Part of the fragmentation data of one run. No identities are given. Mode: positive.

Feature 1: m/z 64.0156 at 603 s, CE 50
46.8077	94
47.9835	93
51.6824	95
53.3716	100

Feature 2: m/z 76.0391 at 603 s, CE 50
61.3085	62
76.0397	100

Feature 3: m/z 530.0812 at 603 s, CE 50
60.9328	100
76.7274	96
89.7885	92
250.1675	99

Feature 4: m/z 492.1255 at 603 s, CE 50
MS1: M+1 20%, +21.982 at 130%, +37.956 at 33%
77.2534	98
139.7235	100
161.2365	90
173.0989	84
181.5674	76
337.2731	87
437.3948	78

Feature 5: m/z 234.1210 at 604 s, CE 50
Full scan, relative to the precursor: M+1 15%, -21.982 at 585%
53.9701	58
160.0845	100
175.1083	83
178.0457	59
234.1195	64

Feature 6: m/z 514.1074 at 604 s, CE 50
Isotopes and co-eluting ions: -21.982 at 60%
63.7112	82
63.9712	83
65.1114	86
117.7981	100
156.1171	92
324.0472	89

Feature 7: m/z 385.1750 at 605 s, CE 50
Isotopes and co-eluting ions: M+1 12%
59.3580	87
59.6351	84
105.6872	84
201.3553	100
216.0739	82
226.1876	87

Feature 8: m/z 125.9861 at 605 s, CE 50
46.7409	42
95.1300	45
108.0442	100

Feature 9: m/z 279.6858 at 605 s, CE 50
58.0651	100
68.0024	80
87.8646	72
104.1077	78
111.9642	76
168.8741	73

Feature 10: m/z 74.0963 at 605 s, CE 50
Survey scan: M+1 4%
46.0651	11
74.0964	100

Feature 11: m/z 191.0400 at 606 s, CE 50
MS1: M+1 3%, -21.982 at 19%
71.8087	42
74.0497	44
191.0404	100

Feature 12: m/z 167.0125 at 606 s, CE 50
60.9604	14
73.9016	14
84.9594	100

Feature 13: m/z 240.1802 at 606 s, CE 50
125.8604	94
172.8318	100
205.1671	86
228.9307	87

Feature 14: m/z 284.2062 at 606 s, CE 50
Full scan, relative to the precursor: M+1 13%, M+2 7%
60.4065	100
63.1652	84
73.4923	99
94.0753	90
106.2846	89
182.6972	97

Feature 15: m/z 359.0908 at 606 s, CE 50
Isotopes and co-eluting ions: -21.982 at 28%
183.9393	93
246.1662	100
302.3781	97

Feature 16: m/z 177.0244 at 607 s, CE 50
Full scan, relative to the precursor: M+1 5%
57.9436	37
159.0143	46
159.9989	47
177.0246	100

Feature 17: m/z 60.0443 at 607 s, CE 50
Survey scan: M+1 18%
42.0337	3
43.0178	34
60.0444	100

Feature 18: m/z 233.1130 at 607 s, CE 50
72.0808	100
73.1215	30
73.1870	31
90.7865	27
96.6678	34
101.4821	27
135.7035	30
147.5262	28
228.4359	37
229.5336	31

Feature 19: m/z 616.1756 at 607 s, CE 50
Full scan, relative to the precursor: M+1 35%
418.2374	21
497.1487	30
498.1508	70
557.1669	89
616.1716	100

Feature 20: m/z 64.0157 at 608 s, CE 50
40.3648	88
46.4847	100

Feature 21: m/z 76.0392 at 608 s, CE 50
71.7423	38
76.0393	100

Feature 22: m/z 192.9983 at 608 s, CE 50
45.0336	86
52.4157	100
53.8687	95
123.0768	96
190.5030	100

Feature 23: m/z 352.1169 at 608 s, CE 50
76.5951	100
141.9369	86
239.6323	80

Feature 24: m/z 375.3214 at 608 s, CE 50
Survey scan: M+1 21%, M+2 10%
99.4121	100
147.1593	87

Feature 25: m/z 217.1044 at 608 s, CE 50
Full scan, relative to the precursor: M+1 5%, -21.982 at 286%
78.1414	82
80.5235	91
105.5309	81
217.1035	100

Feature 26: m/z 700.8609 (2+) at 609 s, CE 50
192.5427	88
214.8353	100
393.2113	94
568.2074	95

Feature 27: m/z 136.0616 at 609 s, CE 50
60.4169	9
136.0619	100

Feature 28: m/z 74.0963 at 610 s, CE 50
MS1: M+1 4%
46.0651	11
74.0964	100

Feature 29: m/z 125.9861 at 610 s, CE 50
54.1313	38
108.0449	100

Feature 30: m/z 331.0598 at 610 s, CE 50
66.5227	21
130.3017	25
131.6332	22
135.8939	19
177.0249	100

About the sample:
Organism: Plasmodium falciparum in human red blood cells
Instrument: Thermo Orbitrap Exploris 240
Health: infected
Material: red blood cells
Treatment: vehicle (DMSO)
Strain: PfD7-GFP
Time: 8 h
Sample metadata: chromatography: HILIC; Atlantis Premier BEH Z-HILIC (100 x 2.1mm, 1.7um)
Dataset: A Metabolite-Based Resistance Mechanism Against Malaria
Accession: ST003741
